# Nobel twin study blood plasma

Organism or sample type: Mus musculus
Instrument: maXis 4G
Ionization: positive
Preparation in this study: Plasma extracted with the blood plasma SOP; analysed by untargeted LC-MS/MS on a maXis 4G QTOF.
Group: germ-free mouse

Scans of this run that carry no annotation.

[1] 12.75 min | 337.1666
83.086 100
85.104 61
93.070 62
100.081 56
121.099 61
135.116 57
142.121 46
156.137 48
169.017 49
170.152 75
174.995 57
181.195 46
198.184 64
220.994 54
222.222 59
227.033 49
233.903 64
291.167 59
295.314 48
321.305 89
321.800 46
335.161 49

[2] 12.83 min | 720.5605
86.097 3
125.000 8
184.074 100
185.075 4
718.570 5
720.550 19

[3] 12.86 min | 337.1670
83.085 37
85.063 33
111.081 30
111.119 25
121.110 33
123.114 62
125.100 23
135.119 24
143.126 31
150.132 23
170.153 32
179.047 20
184.075 26
184.176 22
209.193 20
212.205 89
282.293 22
291.152 21
296.292 30
303.306 27
321.313 100
322.326 39

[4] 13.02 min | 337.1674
83.083 57
97.099 90
122.975 52
128.108 48
135.115 100
137.132 51
139.003 48
165.985 49
166.997 62
172.988 60
181.050 49
184.170 60
191.186 54
197.186 57
217.040 52
227.070 73
240.228 52
279.287 67
291.154 49
299.060 56
303.310 57
321.306 48

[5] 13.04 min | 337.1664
96.091 27
108.063 23
124.116 35
124.976 39
125.090 29
125.137 37
138.145 44
149.134 31
157.019 26
177.055 34
178.163 28
181.043 24
199.039 25
200.856 28
225.050 26
283.106 22
296.167 28
321.315 100
322.318 25
331.110 26
335.000 20
335.296 21

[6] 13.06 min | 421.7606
86.096 36
125.001 34
140.986 19
163.015 35
167.038 18
170.996 16
174.992 13
176.989 14
181.029 19
184.074 83
185.014 17
189.005 22
191.003 16
203.022 22
205.016 16
225.044 20
229.058 14
335.153 18
337.167 100
339.165 33
363.180 15
421.764 19

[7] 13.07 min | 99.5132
79.000 14
80.000 10
84.945 6
88.004 75
89.004 28
97.011 100
98.008 56

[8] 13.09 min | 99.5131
78.999 19
79.974 7
79.998 18
82.939 3
83.998 14
88.005 100
89.002 7
93.001 7
93.060 6
97.011 71
98.009 29

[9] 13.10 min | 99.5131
77.933 5
78.999 21
79.999 21
88.004 79
89.002 15
96.970 4
97.011 100
98.008 27

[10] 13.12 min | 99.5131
79.000 26
79.997 9
83.996 10
88.005 92
89.003 22
97.010 100
98.007 55

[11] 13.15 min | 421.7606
86.097 100
125.000 53
140.986 22
163.016 58
167.010 16
167.035 19
170.999 28
172.991 16
174.988 25
181.024 16
184.072 100
185.009 23
189.006 36
199.001 22
199.024 27
203.023 24
227.036 18
337.168 92
338.166 21
339.164 34
363.183 19
365.182 21

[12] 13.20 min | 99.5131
78.999 13
79.998 13
83.997 6
88.005 82
89.003 11
93.001 3
97.011 100
97.958 3
98.008 27

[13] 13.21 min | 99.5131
79.000 23
79.998 4
83.996 7
88.005 77
89.002 11
97.011 100
98.007 43

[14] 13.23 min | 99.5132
79.001 23
79.998 11
83.998 3
84.947 4
88.006 50
89.002 14
93.003 4
97.010 100
98.008 46

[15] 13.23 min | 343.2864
83.086 3
104.106 3
111.041 3
124.998 6
125.134 3
143.012 2
166.075 3
171.002 3
184.075 100
191.001 2
211.892 3
222.219 3
240.230 2
241.057 2
250.251 3
256.260 3
264.267 58
265.270 18
265.299 4
278.875 2
305.905 2
325.215 3

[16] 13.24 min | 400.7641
86.098 6
125.001 6
184.074 100
185.078 6
264.273 5
293.152 7
294.160 22
295.154 5
301.166 5
302.159 6
371.247 23
371.748 6
372.246 10
380.249 22
380.751 14
381.250 12
381.748 8
387.756 8
389.256 72
389.756 22
390.256 25
390.752 12

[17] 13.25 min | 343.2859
86.095 6
87.099 3
98.893 4
101.062 4
120.079 3
125.001 26
126.980 3
155.067 3
183.880 3
184.075 100
185.075 11
186.090 3
196.984 3
209.889 4
218.869 4
220.884 3
239.237 4
264.268 66
265.273 5
307.177 4
308.247 3
322.254 4

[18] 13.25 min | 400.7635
86.097 10
125.001 13
184.074 100
272.995 6
293.153 9
294.157 21
302.156 10
371.243 24
371.749 10
372.244 9
378.750 7
380.250 36
380.759 9
381.249 16
381.750 8
387.756 6
389.256 54
389.756 23
390.255 22
390.757 7
391.258 7
391.760 6

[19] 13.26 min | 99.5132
78.999 15
79.998 5
84.996 2
88.005 58
89.003 32
97.010 100
98.007 40

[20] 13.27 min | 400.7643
86.097 12
125.000 9
184.074 100
185.079 7
258.004 6
264.268 5
294.159 16
295.160 6
300.162 5
302.158 5
371.246 25
371.745 7
372.246 11
380.253 32
380.752 13
381.252 11
381.751 7
389.256 51
389.757 23
390.255 24
390.755 12
391.252 5

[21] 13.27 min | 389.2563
86.098 20
116.983 14
137.007 15
139.005 17
140.984 21
163.018 14
184.075 63
189.010 19
199.023 25
212.935 19
243.903 14
265.258 19
300.781 18
327.072 17
349.022 16
359.202 15
368.354 16
369.970 14
371.267 100
371.765 28
372.245 16
381.326 15

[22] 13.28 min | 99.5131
79.000 15
79.997 4
83.997 2
84.995 2
88.005 58
89.003 24
93.001 3
97.010 100
98.008 31

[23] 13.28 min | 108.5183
75.944 13
77.999 18
78.999 23
84.946 9
85.005 8
87.004 16
88.006 100
97.011 100
98.014 93
106.017 28

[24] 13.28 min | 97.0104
79.003 15
83.931 7
84.058 4
88.005 67
88.063 2
94.015 7
97.011 100

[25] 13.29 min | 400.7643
86.098 6
125.000 8
184.074 100
264.269 6
293.152 7
294.158 18
295.159 8
300.157 6
302.158 8
371.245 29
371.749 10
372.242 14
372.747 7
380.252 36
380.754 18
381.251 11
381.749 5
387.764 4
389.256 68
389.758 26
390.255 30
390.758 7

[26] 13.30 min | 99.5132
79.000 10
79.997 3
83.998 4
84.996 2
88.005 50
89.003 22
97.010 100
98.008 37

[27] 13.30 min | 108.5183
76.935 7
79.938 7
86.007 26
87.004 52
88.004 23
89.007 14
96.009 12
97.011 30
98.014 100
106.014 9

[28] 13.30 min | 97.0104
79.000 23
79.999 10
85.007 3
88.005 92
89.004 9
92.950 9
93.003 11
97.010 100

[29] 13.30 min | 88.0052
78.001 30
78.999 68
79.999 30
88.008 100

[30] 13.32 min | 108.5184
76.943 8
77.998 17
79.002 13
81.938 20
85.008 18
86.007 30
87.004 100
88.003 72
88.954 15
96.010 98
97.004 15
97.013 21
98.014 93
106.014 19

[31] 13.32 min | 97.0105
85.009 18
86.943 17
88.006 28
89.011 13
97.010 100

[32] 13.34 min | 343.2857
95.084 5
125.003 18
132.977 6
136.927 4
180.873 4
184.075 100
185.077 4
212.859 4
220.882 5
221.216 6
229.072 7
229.858 4
244.928 6
247.897 4
250.252 8
264.268 75
265.270 6
277.814 4
285.239 6
320.398 5
328.833 6
341.173 7

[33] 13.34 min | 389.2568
85.103 11
86.092 8
134.101 10
140.982 8
154.943 15
162.949 37
167.039 9
167.080 8
180.956 11
196.837 8
216.977 20
237.060 12
264.266 28
266.154 13
277.110 12
335.182 11
335.247 9
362.260 21
371.267 100
371.768 33
380.269 65
380.777 39

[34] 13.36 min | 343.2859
86.098 5
95.062 5
97.101 8
105.035 6
125.000 31
126.005 6
132.931 6
133.928 5
174.902 5
184.074 100
184.867 5
185.077 7
186.075 7
193.997 6
231.033 6
256.147 6
264.273 40
265.074 6
265.279 6
266.267 7
326.797 6
341.161 7

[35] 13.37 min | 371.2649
84.959 4
86.098 4
118.920 11
124.089 8
136.933 16
145.943 4
162.947 21
172.952 4
180.956 17
184.073 4
198.971 9
203.110 4
215.894 4
216.979 8
240.032 11
248.147 4
264.269 12
287.172 4
320.397 4
362.260 20
362.771 9
371.264 100

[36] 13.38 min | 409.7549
86.096 19
125.000 15
136.931 10
162.946 20
163.016 16
180.958 9
184.075 12
319.197 20
337.204 54
338.206 10
341.179 100
342.182 32
343.187 9
345.212 24
359.192 11
362.258 15
363.224 26
371.264 44
371.767 15
380.268 22
380.773 9
409.757 16

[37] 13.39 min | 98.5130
78.001 7
79.025 5
82.998 3
83.997 9
87.005 100
88.005 20
89.006 10
90.950 3
92.004 6
96.010 49
97.010 35

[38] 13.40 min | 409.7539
86.097 34
125.000 9
162.947 19
163.016 20
180.957 8
184.075 11
319.194 22
337.205 49
338.212 9
341.178 100
342.180 29
345.210 24
355.215 8
359.185 10
362.259 8
362.765 8
363.222 19
371.265 40
371.767 20
380.272 25
380.771 13
409.755 8

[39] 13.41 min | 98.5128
77.973 3
78.000 21
79.001 4
83.997 3
84.961 2
86.009 3
87.005 100
87.954 3
87.989 3
88.005 20
88.023 6
89.002 3
89.942 3
90.025 5
90.949 5
95.011 8
96.010 68
97.011 32

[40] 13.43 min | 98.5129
78.000 19
79.000 5
82.996 5
83.996 3
86.006 6
86.024 4
87.005 100
87.071 4
88.006 5
88.023 6
89.002 2
89.965 2
90.950 6
96.010 69
97.010 18

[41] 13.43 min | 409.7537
86.097 20
125.001 16
162.947 9
163.015 13
180.957 13
198.967 8
264.272 7
319.191 17
337.205 32
341.179 100
342.180 28
343.189 9
345.211 18
359.188 18
359.248 8
363.222 11
371.266 53
371.769 11
380.271 36
380.768 9
389.278 6
409.753 15

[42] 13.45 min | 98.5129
78.001 17
78.999 4
79.959 2
81.960 2
82.998 5
86.007 3
87.005 100
88.005 13
88.028 3
90.948 5
96.011 64
97.011 38

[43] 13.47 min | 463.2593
123.119 18
136.932 100
154.941 55
156.945 18
172.953 22
178.938 15
238.963 32
240.107 17
287.240 18
298.983 19
316.994 70
321.127 25
335.002 37
335.170 19
339.298 23
343.193 22
353.009 16
360.836 17
364.320 16
394.717 18
409.752 16
418.819 17

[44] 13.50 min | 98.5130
78.000 20
82.997 7
87.005 98
88.004 5
95.017 2
96.010 100
97.011 15

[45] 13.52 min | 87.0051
74.974 34
77.003 48
80.997 42
81.998 48
87.004 100

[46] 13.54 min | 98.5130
77.999 16
82.996 4
87.005 100
88.006 4
96.010 92
97.011 7

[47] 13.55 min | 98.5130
77.003 3
78.000 14
82.997 5
87.005 100
88.004 5
95.013 2
96.010 80
97.010 5

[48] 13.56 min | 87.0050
77.002 26
77.999 29
84.013 26
84.956 12
87.005 100

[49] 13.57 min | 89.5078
78.000 18
82.998 4
86.008 4
87.005 100
88.005 2

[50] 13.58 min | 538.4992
93.076 21
134.016 18
186.967 17
188.922 16
229.921 26
246.916 19
290.794 17
315.769 17
318.788 19
433.936 19
456.238 20
461.739 18
464.418 19
475.105 22
488.540 22
492.672 22
498.202 49
498.492 94
498.657 19
507.500 100
509.998 19
519.005 29

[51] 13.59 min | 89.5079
78.000 18
82.997 4
86.008 2
87.005 100

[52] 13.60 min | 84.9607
84.961 100

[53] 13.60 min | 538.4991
95.011 13
172.883 14
238.967 13
240.946 14
246.857 12
248.906 12
313.817 12
322.094 12
338.802 14
412.814 12
416.884 13
428.154 18
447.762 12
475.095 12
480.470 25
484.255 12
497.676 16
498.488 55
499.100 13
507.500 100
507.996 16
519.502 13

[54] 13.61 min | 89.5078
78.000 18
82.998 5
86.008 3
87.005 100

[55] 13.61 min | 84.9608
79.999 8
84.960 100

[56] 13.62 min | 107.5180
77.001 32
78.000 11
82.002 13
82.996 8
84.966 2
85.009 7
86.008 100
87.005 68
88.018 7
88.933 14
88.967 6
89.942 8
93.022 35
95.013 73
96.010 26
96.034 5
97.994 7
102.016 7
105.022 8

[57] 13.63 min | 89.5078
78.000 20
82.998 5
86.007 3
87.005 100
88.005 3

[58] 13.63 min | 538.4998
172.889 12
240.795 11
244.305 11
248.906 13
250.910 12
282.882 15
337.207 11
339.976 12
341.249 11
344.205 12
359.070 11
411.300 11
442.491 14
466.799 11
475.117 11
482.744 13
489.491 13
498.491 71
498.998 33
507.499 100
507.995 21
509.990 18

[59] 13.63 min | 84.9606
84.013 8
84.080 12
84.961 100

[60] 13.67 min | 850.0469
159.110 3
225.930 4
227.923 6
228.917 4
230.922 4
247.109 3
247.937 4
319.933 4
324.903 5
335.778 3
431.947 5
604.966 5
675.977 8
695.605 3
707.263 4
747.619 4
807.921 6
808.001 100
809.000 18
809.078 4
814.289 4
850.046 15

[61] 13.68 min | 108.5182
77.002 2
78.000 30
81.939 2
82.997 5
86.007 8
87.005 100
90.949 3
95.013 6
96.010 53
99.950 5
105.014 5

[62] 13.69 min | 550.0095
113.964 9
115.961 32
117.962 3
133.972 23
166.942 3
247.934 3
299.926 3
321.930 3
470.984 5
471.486 3
480.988 6
515.483 4
519.005 4
526.495 6
526.991 100
527.495 18
527.996 23
528.499 4
536.998 7
537.508 3
537.998 3
538.996 4

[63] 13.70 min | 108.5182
77.003 2
78.000 19
82.998 6
86.008 8
87.005 100
95.012 10
96.010 49
96.999 2
99.014 4
99.950 5
105.015 7
